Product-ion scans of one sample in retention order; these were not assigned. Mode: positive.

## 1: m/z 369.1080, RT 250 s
Main peaks (above 10% of base peak): m/z 112.1222, 114.0973, 149.0242, 171.1578, 227.1530, 245.1646, 253.2296, 261.1714, 265.1010, 288.0979

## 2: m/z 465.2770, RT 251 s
Main peaks (above 10% of base peak): m/z 89.0643, 114.0875, 124.1195, 210.1525, 228.1716, 289.2106, 407.2176, 447.2469, 448.2198, 465.2735

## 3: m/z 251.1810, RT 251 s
Main peaks (above 10% of base peak): m/z 83.0868, 149.0235, 169.1330
Other peaks (below 10%): m/z 70.0360, 77.0404, 106.0678, 110.1002, 121.0255, 134.0960, 151.1260

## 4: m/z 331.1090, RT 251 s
Main peaks (above 10% of base peak): m/z 85.0374, 121.0317, 131.0538, 147.1058, 149.0316, 157.1470, 215.0895, 245.1003, 249.1310, 259.1118

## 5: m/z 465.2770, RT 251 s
Main peaks (above 10% of base peak): m/z 95.0539, 100.1134, 127.0446, 164.1149, 169.0225, 209.1670, 261.1353, 267.1810, 281.1669, 431.1713

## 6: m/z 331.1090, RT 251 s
Main peaks (above 10% of base peak): m/z 69.0696, 193.0488, 208.1205, 232.1007, 241.0501, 245.1002, 250.1449, 273.1318, 286.1149, 314.2133

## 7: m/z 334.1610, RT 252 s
Main peaks (above 10% of base peak): m/z 79.0581, 109.0697, 114.0919, 215.0523, 234.1140, 235.1830, 252.1149, 252.1262, 293.1373, 334.1607

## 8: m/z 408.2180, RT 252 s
Main peaks (above 10% of base peak): m/z 98.1040, 137.0597, 150.1336, 243.0985, 258.1478, 271.0935, 320.1609, 327.1552, 336.2238, 395.3247

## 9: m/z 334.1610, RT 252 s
Main peaks (above 10% of base peak): m/z 112.1182, 155.0889, 189.0727, 215.0502, 215.0618, 234.1141, 252.1279, 316.2036, 317.2231, 318.2033

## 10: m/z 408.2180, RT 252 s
Main peaks (above 10% of base peak): m/z 110.0620, 183.0621, 215.1089, 248.0854, 249.1224, 311.1419, 319.2055, 326.0857, 336.2255, 391.2135

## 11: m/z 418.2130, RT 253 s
Main peaks (above 10% of base peak): m/z 83.0904, 97.0288, 108.0433, 126.0557, 208.1330, 287.0713, 289.1365, 382.2206, 400.2363, 401.2401

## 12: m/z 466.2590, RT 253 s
Main peaks (above 10% of base peak): m/z 164.1135, 170.1565, 184.0771, 184.1351, 210.1497, 294.1790, 325.0726, 328.1843, 407.2620, 449.2562

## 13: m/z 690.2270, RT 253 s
Main peaks (above 10% of base peak): m/z 84.0835, 270.1353, 288.1469, 402.1798, 406.2180, 420.1939, 558.1902, 597.7219, 644.3430, 674.7623

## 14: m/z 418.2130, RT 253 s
Main peaks (above 10% of base peak): m/z 98.9863, 126.0548, 144.0673, 208.1307, 208.1464, 221.0947, 249.1137, 336.2340, 382.2258, 400.2345

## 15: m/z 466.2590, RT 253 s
Main peaks (above 10% of base peak): m/z 114.0896, 139.0793, 144.0992, 179.1402, 209.1662, 288.1502, 322.2520, 322.2613, 328.1779, 432.1096

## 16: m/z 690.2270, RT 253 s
Main peaks (above 10% of base peak): m/z 126.0887, 144.1029, 270.1342, 402.1698, 420.1926, 558.2118, 607.1990, 663.3350, 672.2792, 672.3571

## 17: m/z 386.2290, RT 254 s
Main peaks (above 10% of base peak): m/z 114.0882, 114.0949, 184.1403, 185.1328, 186.1137, 203.1407, 233.1547, 241.0581, 247.0732, 315.1725

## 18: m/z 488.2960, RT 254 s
Main peaks (above 10% of base peak): m/z 114.0952, 169.1146, 214.1583, 244.1631, 253.1569, 312.0670, 444.1825, 458.2060, 470.3048, 471.1732

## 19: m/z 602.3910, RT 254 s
Main peaks (above 10% of base peak): m/z 100.1129, 100.1274, 101.1138, 133.0849, 176.0606, 245.1897, 481.7021, 501.2927, 541.2683, 584.2805

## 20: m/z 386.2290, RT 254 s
Main peaks (above 10% of base peak): m/z 114.0913, 114.1000, 131.1236, 135.1169, 168.1099, 185.1161, 186.1184, 228.1611, 232.1566, 238.1506

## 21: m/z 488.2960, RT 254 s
Main peaks (above 10% of base peak): m/z 83.0635, 104.0550, 109.0768, 112.1080, 126.1333, 169.0821, 244.1451, 244.1565, 284.2027, 471.2024

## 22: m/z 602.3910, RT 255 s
Main peaks (above 10% of base peak): m/z 100.1159, 185.1035, 602.3943
Other peaks (below 10%): m/z 108.0448, 121.0879, 324.2231, 503.3264, 558.2747, 584.3653, 586.2462

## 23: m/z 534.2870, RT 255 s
Main peaks (above 10% of base peak): m/z 89.0652, 133.0895, 183.0865, 227.0803, 245.1277, 255.0918, 298.9431, 375.2048, 516.1949, 517.2262

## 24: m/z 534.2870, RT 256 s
Main peaks (above 10% of base peak): m/z 299.1201, 386.1915, 389.2727, 397.8170, 430.0661, 475.3310, 498.2523, 517.2427, 517.2913, 534.2866

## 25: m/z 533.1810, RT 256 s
Main peaks (above 10% of base peak): m/z 204.9810, 263.0169, 309.0264, 352.9984, 385.1393, 404.2085, 411.0409, 429.0483, 430.0566, 445.1576

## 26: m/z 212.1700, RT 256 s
Main peaks (above 10% of base peak): m/z 79.9940, 83.0889, 84.0436, 84.0505, 112.1117, 112.1215, 131.0059, 165.0677, 170.0771, 194.0844

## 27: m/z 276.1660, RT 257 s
Main peaks (above 10% of base peak): m/z 107.0501, 135.0810, 135.0887
Other peaks (below 10%): m/z 95.0525, 127.0856, 136.0840, 171.0198, 204.9882

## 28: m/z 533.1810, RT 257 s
Main peaks (above 10% of base peak): m/z 204.9802, 232.9841, 309.0297, 352.9978, 354.0102, 385.1323, 411.0380, 429.0520, 430.0466, 445.1542

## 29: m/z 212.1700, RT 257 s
Main peaks (above 10% of base peak): m/z 83.0864, 91.0587, 112.1136, 112.1191, 113.1194, 126.1282, 128.0751, 152.0639, 165.0706, 169.0713

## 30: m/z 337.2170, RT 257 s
Main peaks (above 10% of base peak): m/z 112.1129, 137.0724, 155.0815, 173.0932, 255.1714
Other peaks (below 10%): m/z 113.1175, 256.1762

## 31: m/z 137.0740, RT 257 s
Main peaks (above 10% of base peak): m/z 82.0458, 82.0577, 92.0578, 94.0651, 95.0617, 96.0648, 96.0717, 97.0761, 109.0746, 122.0874

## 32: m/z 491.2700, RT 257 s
Main peaks (above 10% of base peak): m/z 207.0711, 225.0934, 226.0961, 232.1181, 239.8066, 269.0369, 357.0160, 364.2356, 382.0508, 473.3295

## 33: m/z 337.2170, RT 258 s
Main peaks (above 10% of base peak): m/z 112.1123, 137.0719, 155.0849, 173.0940, 255.1716
Other peaks (below 10%): m/z 95.0601, 256.1720

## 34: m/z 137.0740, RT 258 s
Main peaks (above 10% of base peak): m/z 81.0435, 95.0604, 95.0678, 96.0656, 96.0722
Other peaks (below 10%): m/z 81.0521, 81.0573, 95.0831, 120.0825, 135.0928

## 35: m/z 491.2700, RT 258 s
Main peaks (above 10% of base peak): m/z 144.1112, 149.0219, 210.9981, 225.0944, 269.0356, 269.0474, 309.1163, 329.1471, 347.1745, 357.0207

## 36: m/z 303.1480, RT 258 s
Main peaks (above 10% of base peak): m/z 136.0852, 145.0152, 148.9611, 149.0331, 159.0933, 167.0412, 176.9675, 204.1018, 217.9944, 220.9577

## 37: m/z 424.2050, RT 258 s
Main peaks (above 10% of base peak): m/z 91.0575, 112.1131, 172.1338, 316.1846, 424.1988
Other peaks (below 10%): m/z 113.1185, 145.0504, 261.1201, 280.1537, 298.1595

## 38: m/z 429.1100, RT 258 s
Main peaks (above 10% of base peak): m/z 157.0481, 179.0318, 215.0586, 215.0903, 217.1042, 237.0824, 244.1538, 255.0850, 371.0978, 411.2455

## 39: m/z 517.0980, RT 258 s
Main peaks (above 10% of base peak): m/z 247.0459, 293.0496, 337.0144, 337.0284, 338.0336, 413.0732, 414.0729
Other peaks (below 10%): m/z 114.0934, 338.0201, 355.0318

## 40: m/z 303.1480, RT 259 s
Main peaks (above 10% of base peak): m/z 136.9788, 148.9718, 151.0953, 160.0578, 176.9639, 220.9501, 220.9583, 221.1015, 221.1710, 245.0334

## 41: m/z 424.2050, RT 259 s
Main peaks (above 10% of base peak): m/z 91.0537, 112.1129, 127.0399, 145.0497, 149.0225, 172.1317, 172.1422, 316.1737
Other peaks (below 10%): m/z 90.0585, 100.1153

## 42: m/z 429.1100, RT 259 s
Main peaks (above 10% of base peak): m/z 112.1106, 114.0925, 157.0537, 179.0346, 208.1315, 215.0450, 215.0573, 255.0868, 325.0837, 411.2478

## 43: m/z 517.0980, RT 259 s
Main peaks (above 10% of base peak): m/z 293.0520, 337.0217, 355.0231, 413.0708, 414.0732
Other peaks (below 10%): m/z 247.0400, 294.0491, 330.2456, 338.0245, 413.0944

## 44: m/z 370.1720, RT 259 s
Main peaks (above 10% of base peak): m/z 123.0459, 271.0969, 272.1013
Other peaks (below 10%): m/z 161.0603, 243.1027

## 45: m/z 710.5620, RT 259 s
Main peaks (above 10% of base peak): m/z 429.0489, 453.3499, 487.0956, 561.5319, 562.4162, 580.4117, 583.4445, 583.4688, 692.4928, 694.4831

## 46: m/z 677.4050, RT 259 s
Main peaks (above 10% of base peak): m/z 316.6685, 358.1879, 361.1866, 386.2463, 413.7612, 465.1798, 510.1348, 616.2693, 659.4269, 660.2748

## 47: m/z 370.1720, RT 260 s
Main peaks (above 10% of base peak): m/z 123.0459, 271.0972, 272.1034
Other peaks (below 10%): m/z 161.0596

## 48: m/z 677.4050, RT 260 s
Main peaks (above 10% of base peak): m/z 293.2163, 298.1022, 346.6709, 404.1493, 456.3362, 583.2221, 617.2464, 620.4124, 633.4279, 670.2997

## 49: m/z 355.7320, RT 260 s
Main peaks (above 10% of base peak): m/z 83.0888, 114.0913, 114.0987, 141.1141, 148.1234, 210.1478, 210.1595, 213.1962, 323.2325, 337.1743

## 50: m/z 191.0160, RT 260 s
Main peaks (above 10% of base peak): m/z 95.0606, 105.0688, 114.9976, 133.0126, 133.0208, 134.0139, 135.0150, 150.0535, 151.0553
Other peaks (below 10%): m/z 131.0829

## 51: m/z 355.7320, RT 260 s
Main peaks (above 10% of base peak): m/z 100.1212, 112.1146, 114.0943, 128.0688, 141.1175, 148.1225, 155.1287, 155.1402, 210.1523, 212.1720

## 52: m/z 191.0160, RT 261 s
Main peaks (above 10% of base peak): m/z 68.9856, 109.0743, 115.0045, 117.0720, 133.0165, 134.0131, 135.0119, 135.0198
Other peaks (below 10%): m/z 93.0505, 132.0875

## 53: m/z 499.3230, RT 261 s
Main peaks (above 10% of base peak): m/z 112.1125, 112.1219, 128.1171, 241.1926, 258.2295, 354.2757, 368.2609, 418.7168, 427.3367, 499.3176

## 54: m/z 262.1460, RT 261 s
Main peaks (above 10% of base peak): m/z 83.0668, 146.0971, 146.1021, 147.1015, 163.1125, 180.1070, 181.1344, 244.1505, 244.1720, 245.1675

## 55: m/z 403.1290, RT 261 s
Main peaks (above 10% of base peak): m/z 126.0515, 140.1173, 149.0272, 179.0815, 208.1327, 281.0037, 287.1570, 359.1716, 386.2152, 386.2591

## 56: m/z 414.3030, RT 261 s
Main peaks (above 10% of base peak): m/z 100.1097, 100.1159, 114.0938, 149.0285, 212.1214, 241.0754, 270.1286, 357.0164, 378.3035, 396.2108

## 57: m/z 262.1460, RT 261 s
Main peaks (above 10% of base peak): m/z 83.0606, 110.0648, 130.0518, 138.1319, 146.0931, 180.1140, 181.1307, 218.1149, 244.1708, 245.1709

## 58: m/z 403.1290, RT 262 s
Main peaks (above 10% of base peak): m/z 113.1228, 126.0554, 208.1389, 317.1679, 358.1895, 359.1732, 368.2415, 368.2572, 385.2027, 386.2626

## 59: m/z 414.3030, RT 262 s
Main peaks (above 10% of base peak): m/z 114.0900, 214.1533, 223.0357, 244.1233, 265.2273, 278.0335, 357.0170, 379.3260, 397.2066, 397.3353

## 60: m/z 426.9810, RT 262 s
Main peaks (above 10% of base peak): m/z 112.1089, 114.0835, 114.0928, 149.0230, 226.1463, 227.1713, 227.1818, 228.1585, 263.1118, 330.1772

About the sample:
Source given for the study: cover crops
Preparation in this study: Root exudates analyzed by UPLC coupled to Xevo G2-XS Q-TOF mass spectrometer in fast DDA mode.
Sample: material: root exudate
Title: CoverCrop RootExudates LCMS/MS DDA
